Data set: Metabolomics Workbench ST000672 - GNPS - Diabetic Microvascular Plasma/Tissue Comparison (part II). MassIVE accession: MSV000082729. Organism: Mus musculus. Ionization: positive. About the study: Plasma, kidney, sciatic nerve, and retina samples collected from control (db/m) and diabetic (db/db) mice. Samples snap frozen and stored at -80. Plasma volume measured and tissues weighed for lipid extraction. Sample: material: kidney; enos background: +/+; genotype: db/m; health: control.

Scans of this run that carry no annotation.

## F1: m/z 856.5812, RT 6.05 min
124.9991 5
184.0730 137
579.5307 149
628.5284 9
806.5707 6
807.5640 6
839.5685 20
856.5773 999

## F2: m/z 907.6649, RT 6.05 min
184.0730 87
629.5428 103
630.5490 608
806.5620 999
807.5600 48
808.5712 46
890.5770 91
907.6665 55

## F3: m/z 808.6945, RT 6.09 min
86.0984 35
125.0001 99
184.0726 999
185.0751 528
186.0768 295
805.9910 163

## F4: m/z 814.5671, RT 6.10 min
184.0728 170
629.5453 562
673.5123 172
806.5630 687
814.5591 999

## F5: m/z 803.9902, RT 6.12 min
184.0721 550
185.0759 51
628.5277 44
779.5750 38
782.5633 731
783.5678 999
784.5678 396

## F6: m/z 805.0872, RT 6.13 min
184.0723 999
185.0764 91
367.1946 107
478.3271 32
550.3344 68
621.4775 63
622.4627 36
622.4919 36
623.4964 115
624.5163 36
651.5465 93
746.5046 129
782.5506 118
782.5803 162
783.5283 34
783.5567 281
784.5710 283
785.5438 44
785.5721 117
786.5719 51

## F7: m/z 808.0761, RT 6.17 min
125.0008 61
184.0735 999
185.0764 272
186.0779 53
804.9853 36
805.9867 36

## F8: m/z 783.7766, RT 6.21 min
86.0983 44
125.0002 116
184.0726 999
184.8564 32
184.9621 51
185.0749 385
496.3352 32
497.3393 41
781.0672 158

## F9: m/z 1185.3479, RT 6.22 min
184.0724 176
758.5406 64
758.5753 70
780.5620 47
781.5594 39
782.5615 999
783.5535 210
784.5788 58
804.5386 105
805.5475 31
806.5557 710
807.5402 44
807.5637 123
830.5555 31

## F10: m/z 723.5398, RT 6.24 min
131.0847 49
184.0731 489
185.0737 208
186.0779 168
187.0781 51
201.1641 48
266.2806 72
279.2663 72
280.2729 75
329.2628 46
359.2565 949
360.2592 999
362.2408 48
364.2606 685
365.2637 426
439.2983 88
482.2559 99
483.2737 80
564.4763 43
581.4907 58
582.4898 717
705.5009 70
721.2153 62

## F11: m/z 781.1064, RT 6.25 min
125.0010 47
146.9834 40
184.0725 999
185.0753 219
186.0777 115
367.1986 51
502.3268 57
576.5024 126
597.4894 140
598.4930 114
623.5023 108
624.4936 50
625.5040 52
721.4664 86
721.4936 49
722.4688 145
722.4944 102
745.4829 89
758.5601 269
759.5663 322
760.4197 70
760.5693 145
761.5648 75
762.5549 40
779.0438 101

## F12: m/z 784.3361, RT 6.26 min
125.0003 36
184.0729 999
185.0759 322
186.0773 120
782.0614 61

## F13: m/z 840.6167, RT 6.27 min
184.0728 57
655.5613 999
699.5266 44
782.5657 321

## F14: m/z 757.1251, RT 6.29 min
125.0008 61
184.0736 999
185.0787 130
603.5212 42
616.5308 64
736.5746 35
740.4755 35
740.5062 35

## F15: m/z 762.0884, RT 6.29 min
125.0012 39
184.0739 999
185.0766 374
186.0781 319
187.0811 58
600.5518 41
621.4833 35

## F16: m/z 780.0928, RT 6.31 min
146.9819 40
184.0731 999
185.0776 92
551.2859 39
575.4990 65
597.4807 294
625.5027 85
639.5229 45
721.4711 410
758.5635 247
759.5681 209
760.5639 76
778.0835 44

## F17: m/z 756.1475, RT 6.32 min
184.0725 999
185.0764 136
599.5051 34
601.5046 58
614.5271 40
615.5227 53

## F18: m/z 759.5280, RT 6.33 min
86.0986 37
125.0002 101
184.0728 999
185.0752 404
497.3394 33
757.1449 138

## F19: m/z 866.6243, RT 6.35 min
184.0719 169
681.5689 21
808.5754 589
866.6173 999

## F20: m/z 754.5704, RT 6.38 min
184.0733 189
313.2737 20
526.2860 8
599.4982 213
613.5161 37
754.5643 999

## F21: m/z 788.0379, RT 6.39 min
124.9994 39
184.0726 999
185.0751 336
186.0783 202
187.0793 39
603.5272 129
605.4904 75
647.4992 112

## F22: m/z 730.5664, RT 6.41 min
184.0730 222
575.4979 211
730.5656 999

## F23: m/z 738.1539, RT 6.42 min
125.0002 34
184.0734 999
185.0766 305
186.0779 131
597.4809 154
597.5047 48
601.5295 32
695.4533 30
736.2800 63

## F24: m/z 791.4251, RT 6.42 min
184.0736 387
185.0763 60
606.5508 66
649.5128 110
650.5178 999

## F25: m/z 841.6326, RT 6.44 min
184.0744 46
599.4919 42
601.5092 37
655.5626 101
656.5633 999
740.5227 90
758.5655 137
783.5538 33
792.5842 127

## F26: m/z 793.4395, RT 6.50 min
86.0980 47
124.9999 110
184.0722 999
184.8569 61
184.9620 51
185.0742 347
482.3566 36
483.3591 39
652.5297 35
791.0544 221

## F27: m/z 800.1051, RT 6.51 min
184.0722 999
185.0747 360
186.0649 43
186.0770 231
189.1577 66
287.2397 108
330.2785 87
502.2972 249
601.5416 156
659.5340 531
659.5590 946
746.5336 87
747.4691 43
785.5991 89
792.5684 365
792.5934 418
792.6148 45
793.5684 90
793.5871 224
798.5724 180

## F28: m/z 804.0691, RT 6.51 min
184.0719 532
196.0716 55
605.5506 109
619.5661 53
631.4958 42
649.5306 33
663.5255 141
755.4762 109
755.5106 95
756.4899 194
792.5773 807
793.5833 999
794.5866 131
795.5818 31
796.5795 48
797.5704 156
797.5996 42
798.5881 82
804.0638 216

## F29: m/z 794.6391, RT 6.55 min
124.9997 58
184.0725 999
185.0754 443
186.0771 186
653.5328 48
792.0550 91

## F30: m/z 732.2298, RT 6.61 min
125.0000 36
184.0734 999
185.0745 109
590.5279 30
591.5134 59
591.5430 41

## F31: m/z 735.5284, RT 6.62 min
86.0980 43
124.9998 113
184.0724 999
184.9612 52
185.0745 411
496.3361 31
497.3391 49
733.2230 136

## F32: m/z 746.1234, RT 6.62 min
184.0728 999
185.0764 164
186.0781 45
573.4734 32
577.5148 36
605.5129 32
697.4689 33
734.5649 106
735.5671 175

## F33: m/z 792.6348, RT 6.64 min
125.0000 73
184.0727 999
323.2932 178
452.3126 37
482.3568 32
550.2891 246
651.5294 450
734.5629 66
790.0488 109

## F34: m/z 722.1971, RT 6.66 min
184.0729 133
239.2302 53
359.2619 62
361.2775 65
364.2504 47
551.4887 92
551.5047 123
552.5021 841
553.5061 999
581.4868 47

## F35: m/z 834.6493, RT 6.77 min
86.0980 50
125.0000 122
184.0723 999
184.8578 73
184.9636 49
185.0647 56
185.1678 54
506.3571 33
524.3675 78
550.3245 43
651.5283 34
831.9321 260

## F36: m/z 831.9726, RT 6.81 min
184.0735 655
185.0736 76
649.5119 49
744.5626 45
748.5645 36
773.4954 122
786.5776 36
806.5878 49
807.6069 33
810.5925 861
811.5986 999
812.5969 431
812.6376 31

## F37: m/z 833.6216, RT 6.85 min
184.0730 524
185.0739 70
628.5438 61
649.5032 174
650.5121 896
673.5034 53
760.5771 102
773.4952 96
774.5028 999
810.5891 212
811.6008 81
830.9386 53

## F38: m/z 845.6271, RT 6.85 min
184.0732 331
490.2706 87
744.5141 31
758.5721 38
762.5989 70
786.5980 100
787.5972 999

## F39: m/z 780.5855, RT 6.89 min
184.0739 161
355.3215 21
639.5311 277
780.5782 999

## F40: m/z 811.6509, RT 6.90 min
86.0987 38
125.0006 106
184.0734 999
185.0758 391
525.3699 40
809.0101 179

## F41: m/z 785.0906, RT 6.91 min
184.0732 999
185.0745 88
629.5398 47
644.5510 34
768.5518 65

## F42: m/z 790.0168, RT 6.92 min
124.9993 39
184.0731 999
185.0764 378
186.0775 280
187.0806 39
592.5668 31
605.5454 63
610.5698 198
628.5827 489
649.5154 113
747.4854 41

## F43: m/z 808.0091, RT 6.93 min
184.0730 999
185.0778 156
610.5699 53
628.5840 98
651.5280 101
652.5350 129
749.5048 31
786.5942 490
787.5991 665
788.5997 331
790.6244 61
805.0316 30

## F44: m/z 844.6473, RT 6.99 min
184.0731 127
659.5950 30
786.5956 999
844.6442 294

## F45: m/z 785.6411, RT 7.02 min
184.0726 999
185.0772 117
627.5333 111
628.5286 47
630.5507 96
768.5506 187

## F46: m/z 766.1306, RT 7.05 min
125.0006 36
184.0726 999
185.0760 179
186.0764 42
625.5136 115

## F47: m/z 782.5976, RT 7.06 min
184.0729 437
341.3042 96
627.5320 999
641.5471 466

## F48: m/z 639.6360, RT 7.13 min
88.1144 589
264.2710 143
534.5186 379
534.5613 64
552.5123 217
621.5949 92
639.6382 999

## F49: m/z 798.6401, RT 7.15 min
164.0073 50
184.0730 687
185.0762 134
198.0886 147
307.3031 39
385.2784 32
487.2177 102
629.5453 143
635.5324 52
657.5181 283
657.5741 349
675.5239 63
755.4940 999

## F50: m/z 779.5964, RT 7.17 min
295.3190 43
308.3031 44
309.3081 36
385.2722 411
386.2759 924
387.2793 999
388.2822 534
389.3049 36
390.3072 36
392.2916 264
393.2949 510
394.2975 461
395.2986 199
509.2838 51
510.2840 79
511.2858 65
636.5396 131
637.5408 124
638.5486 885
721.5865 48
761.5519 111
777.0766 57

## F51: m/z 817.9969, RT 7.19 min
125.0031 31
184.0737 999
550.3151 32
677.5567 44
759.6320 184
812.5887 31
812.6097 72
812.6429 31
